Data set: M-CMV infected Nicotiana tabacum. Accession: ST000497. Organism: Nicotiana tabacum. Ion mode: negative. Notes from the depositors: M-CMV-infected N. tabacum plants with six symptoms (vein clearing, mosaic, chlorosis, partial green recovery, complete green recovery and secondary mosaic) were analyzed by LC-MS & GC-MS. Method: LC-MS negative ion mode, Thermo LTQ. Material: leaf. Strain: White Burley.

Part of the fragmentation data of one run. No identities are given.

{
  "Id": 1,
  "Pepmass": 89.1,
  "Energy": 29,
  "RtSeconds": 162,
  "mass_to_charge": [88.0,88.8],
  "y": [31,100]
}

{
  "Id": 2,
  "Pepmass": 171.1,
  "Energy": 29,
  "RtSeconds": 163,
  "mass_to_charge": [125.0,126.0,127.0,128.0,152.0,153.0,153.9,171.0],
  "y": [4,1,9,1,2,14,9,100]
}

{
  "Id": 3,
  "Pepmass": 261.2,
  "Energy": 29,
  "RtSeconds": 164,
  "mass_to_charge": [124.9,169.0,187.0,188.0],
  "y": [37,9,100,6]
}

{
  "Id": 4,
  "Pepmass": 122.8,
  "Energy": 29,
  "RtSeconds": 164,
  "mass_to_charge": [59.7,77.6,90.9,93.9,103.9,104.8,109.0,122.8],
  "y": [3,5,1,1,3,4,1,100]
}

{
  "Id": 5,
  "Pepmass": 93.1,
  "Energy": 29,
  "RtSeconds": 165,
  "mass_to_charge": [91.8,92.9],
  "y": [8,100]
}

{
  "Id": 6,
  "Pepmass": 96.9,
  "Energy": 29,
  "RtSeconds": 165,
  "mass_to_charge": [52.7,96.8],
  "y": [4,100]
}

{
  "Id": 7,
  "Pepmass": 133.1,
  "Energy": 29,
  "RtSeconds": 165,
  "mass_to_charge": [88.9,114.9,132.9],
  "y": [1,4,100]
}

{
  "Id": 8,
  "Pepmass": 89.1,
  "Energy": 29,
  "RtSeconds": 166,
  "mass_to_charge": [76.0,88.8],
  "y": [1,100]
}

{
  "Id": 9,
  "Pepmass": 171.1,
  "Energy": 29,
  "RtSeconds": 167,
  "mass_to_charge": [124.9,127.1,152.0,153.1,154.0,171.0],
  "y": [4,7,1,10,3,100]
}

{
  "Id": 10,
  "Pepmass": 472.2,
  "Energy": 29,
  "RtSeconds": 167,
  "mass_to_charge": [326.0,453.6,454.2,455.3],
  "y": [12,7,100,4]
}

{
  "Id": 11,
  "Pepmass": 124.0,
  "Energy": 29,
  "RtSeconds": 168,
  "mass_to_charge": [61.7,79.5,103.8,104.8,123.9],
  "y": [100,87,7,10,54]
}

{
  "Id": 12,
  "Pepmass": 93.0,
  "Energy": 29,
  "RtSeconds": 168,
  "mass_to_charge": [73.9,92.7],
  "y": [1,100]
}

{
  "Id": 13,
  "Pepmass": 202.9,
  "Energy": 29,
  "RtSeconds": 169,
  "mass_to_charge": [171.0],
  "y": [100]
}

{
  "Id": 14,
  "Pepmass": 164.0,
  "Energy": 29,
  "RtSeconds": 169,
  "mass_to_charge": [59.7,118.9,119.8,120.9,130.8,131.9,132.9,135.0,135.9,146.8,147.9,148.8,164.0],
  "y": [58,7,5,8,6,7,9,8,8,100,11,12,78]
}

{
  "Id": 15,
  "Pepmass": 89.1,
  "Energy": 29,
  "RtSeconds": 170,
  "mass_to_charge": [70.9,88.7],
  "y": [1,100]
}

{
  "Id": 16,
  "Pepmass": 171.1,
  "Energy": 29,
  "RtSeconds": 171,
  "mass_to_charge": [125.0,127.0,152.9,171.0],
  "y": [2,4,6,100]
}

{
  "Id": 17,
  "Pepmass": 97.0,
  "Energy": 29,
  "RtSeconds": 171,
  "mass_to_charge": [52.7,96.7],
  "y": [2,100]
}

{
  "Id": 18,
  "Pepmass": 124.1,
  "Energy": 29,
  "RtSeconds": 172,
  "mass_to_charge": [61.7,78.6,79.7,91.9,92.8,103.8,104.9,123.7],
  "y": [100,5,78,4,5,4,17,49]
}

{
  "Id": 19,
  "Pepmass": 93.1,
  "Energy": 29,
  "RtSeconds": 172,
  "mass_to_charge": [92.3,93.0],
  "y": [24,100]
}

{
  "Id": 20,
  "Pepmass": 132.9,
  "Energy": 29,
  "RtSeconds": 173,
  "mass_to_charge": [88.7,114.6,132.9],
  "y": [1,5,100]
}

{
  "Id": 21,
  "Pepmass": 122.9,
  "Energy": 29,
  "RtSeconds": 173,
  "mass_to_charge": [58.8,77.9,90.9,94.0,103.7,104.9,122.8],
  "y": [5,6,2,2,4,5,100]
}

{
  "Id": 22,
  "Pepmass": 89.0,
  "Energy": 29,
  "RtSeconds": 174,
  "mass_to_charge": [74.9,88.7],
  "y": [1,100]
}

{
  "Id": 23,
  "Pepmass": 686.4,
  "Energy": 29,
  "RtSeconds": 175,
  "mass_to_charge": [610.3,654.4,655.4],
  "y": [6,100,30]
}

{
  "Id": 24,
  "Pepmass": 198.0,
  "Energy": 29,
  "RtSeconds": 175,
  "mass_to_charge": [180.8,197.9],
  "y": [100,5]
}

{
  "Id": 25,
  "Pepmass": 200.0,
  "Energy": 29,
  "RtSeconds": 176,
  "mass_to_charge": [181.4,182.2,182.9,183.9],
  "y": [6,41,100,4]
}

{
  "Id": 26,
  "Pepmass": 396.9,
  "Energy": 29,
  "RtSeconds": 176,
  "mass_to_charge": [198.0],
  "y": [100]
}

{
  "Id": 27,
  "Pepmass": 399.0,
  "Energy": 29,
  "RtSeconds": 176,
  "mass_to_charge": [197.9,199.0,200.0],
  "y": [100,53,47]
}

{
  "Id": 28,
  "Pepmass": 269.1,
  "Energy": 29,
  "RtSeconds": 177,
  "mass_to_charge": [100.8,112.8,142.9,158.9,160.7],
  "y": [9,5,4,5,100]
}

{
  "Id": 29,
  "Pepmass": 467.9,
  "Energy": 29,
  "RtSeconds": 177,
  "mass_to_charge": [180.9,197.9],
  "y": [11,100]
}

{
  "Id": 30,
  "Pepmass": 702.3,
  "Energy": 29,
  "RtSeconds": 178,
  "mass_to_charge": [487.4,519.3,520.3,582.4,608.3,626.4,627.3,640.5,658.4,670.3,671.3,684.4,685.4],
  "y": [29,46,6,4,7,77,14,5,6,100,22,35,7]
}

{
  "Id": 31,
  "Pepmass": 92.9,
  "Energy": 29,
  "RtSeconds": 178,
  "mass_to_charge": [91.9,92.8],
  "y": [11,100]
}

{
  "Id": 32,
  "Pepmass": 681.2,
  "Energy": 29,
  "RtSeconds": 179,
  "mass_to_charge": [357.3,519.0],
  "y": [9,100]
}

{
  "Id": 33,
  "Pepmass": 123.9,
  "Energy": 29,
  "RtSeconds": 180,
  "mass_to_charge": [59.8,61.8,78.7,79.7,91.9,103.9,105.0,124.0],
  "y": [4,100,9,73,5,5,14,57]
}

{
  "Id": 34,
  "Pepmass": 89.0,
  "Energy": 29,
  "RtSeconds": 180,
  "mass_to_charge": [87.8,88.7],
  "y": [25,100]
}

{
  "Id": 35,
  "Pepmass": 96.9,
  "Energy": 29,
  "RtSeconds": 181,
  "mass_to_charge": [52.7,96.8],
  "y": [2,100]
}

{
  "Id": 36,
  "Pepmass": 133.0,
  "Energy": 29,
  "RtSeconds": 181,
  "mass_to_charge": [88.8,100.9,114.9,132.8],
  "y": [1,1,5,100]
}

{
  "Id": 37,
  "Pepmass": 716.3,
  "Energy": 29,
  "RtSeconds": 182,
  "mass_to_charge": [684.4,685.3],
  "y": [100,5]
}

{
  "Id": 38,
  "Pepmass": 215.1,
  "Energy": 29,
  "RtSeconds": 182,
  "mass_to_charge": [197.1],
  "y": [100]
}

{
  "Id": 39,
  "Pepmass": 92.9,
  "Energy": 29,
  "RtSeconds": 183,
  "mass_to_charge": [91.8,92.8],
  "y": [12,100]
}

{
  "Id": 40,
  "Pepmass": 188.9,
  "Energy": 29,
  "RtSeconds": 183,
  "mass_to_charge": [144.9],
  "y": [100]
}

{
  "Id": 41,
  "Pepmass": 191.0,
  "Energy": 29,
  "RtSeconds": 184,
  "mass_to_charge": [146.1,146.8,175.8],
  "y": [15,100,13]
}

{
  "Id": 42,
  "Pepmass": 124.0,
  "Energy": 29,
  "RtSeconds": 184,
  "mass_to_charge": [59.7,61.7,79.6,90.6,92.6,104.9,123.8],
  "y": [5,100,94,4,6,18,59]
}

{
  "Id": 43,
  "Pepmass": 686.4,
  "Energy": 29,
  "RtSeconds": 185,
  "mass_to_charge": [654.3,655.3],
  "y": [100,24]
}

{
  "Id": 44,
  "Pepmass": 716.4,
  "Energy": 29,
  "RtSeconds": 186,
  "mass_to_charge": [608.4,609.5,640.3,641.5,652.4,684.4,685.3],
  "y": [16,7,18,5,5,100,31]
}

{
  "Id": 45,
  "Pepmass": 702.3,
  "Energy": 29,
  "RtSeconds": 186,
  "mass_to_charge": [487.2,519.3,520.3,626.3,627.3,670.3,671.3,684.3,685.3],
  "y": [30,28,5,100,14,83,16,35,8]
}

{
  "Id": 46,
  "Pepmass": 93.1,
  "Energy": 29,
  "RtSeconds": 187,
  "mass_to_charge": [61.9,72.9,73.9,92.8],
  "y": [1,1,1,100]
}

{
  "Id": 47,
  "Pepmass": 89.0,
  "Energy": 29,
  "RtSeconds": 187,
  "mass_to_charge": [58.9,76.0,88.7],
  "y": [1,1,100]
}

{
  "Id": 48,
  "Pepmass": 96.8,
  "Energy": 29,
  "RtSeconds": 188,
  "mass_to_charge": [52.7,96.7],
  "y": [2,100]
}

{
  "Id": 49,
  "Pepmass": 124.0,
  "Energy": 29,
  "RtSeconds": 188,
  "mass_to_charge": [59.7,61.7,78.9,79.5,103.9,104.7,123.8],
  "y": [4,100,8,67,9,13,44]
}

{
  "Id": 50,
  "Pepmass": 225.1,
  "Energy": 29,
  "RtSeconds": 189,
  "mass_to_charge": [180.9,207.0,208.1],
  "y": [27,100,12]
}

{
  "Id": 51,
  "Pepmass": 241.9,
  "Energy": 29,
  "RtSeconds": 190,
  "mass_to_charge": [224.9],
  "y": [100]
}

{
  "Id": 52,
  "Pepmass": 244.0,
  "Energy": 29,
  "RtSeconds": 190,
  "mass_to_charge": [225.8,226.8],
  "y": [9,100]
}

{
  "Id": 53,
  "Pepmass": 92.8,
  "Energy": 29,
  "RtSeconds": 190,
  "mass_to_charge": [73.9,74.9,92.7],
  "y": [1,1,100]
}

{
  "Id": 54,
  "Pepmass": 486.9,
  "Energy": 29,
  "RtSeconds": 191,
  "mass_to_charge": [225.0,242.0,243.1,243.9],
  "y": [4,100,12,88]
}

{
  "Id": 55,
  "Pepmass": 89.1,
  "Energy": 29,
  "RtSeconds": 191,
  "mass_to_charge": [87.8,88.8],
  "y": [17,100]
}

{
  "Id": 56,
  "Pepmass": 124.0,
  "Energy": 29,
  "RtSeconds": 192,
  "mass_to_charge": [59.6,61.7,79.1,79.8,104.0,104.9,123.9],
  "y": [5,100,25,62,10,12,59]
}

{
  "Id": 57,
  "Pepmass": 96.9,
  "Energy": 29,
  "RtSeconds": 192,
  "mass_to_charge": [52.7,96.6],
  "y": [3,100]
}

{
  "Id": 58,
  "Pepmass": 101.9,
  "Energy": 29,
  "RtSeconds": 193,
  "mass_to_charge": [56.8,72.9,74.0,88.9,99.0,101.8],
  "y": [1,1,1,1,1,100]
}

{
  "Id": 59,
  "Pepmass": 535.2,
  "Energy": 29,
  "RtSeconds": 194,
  "mass_to_charge": [503.3,504.3,517.2],
  "y": [100,16,10]
}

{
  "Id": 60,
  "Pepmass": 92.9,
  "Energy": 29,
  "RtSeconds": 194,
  "mass_to_charge": [72.9,73.9,92.8],
  "y": [1,1,100]
}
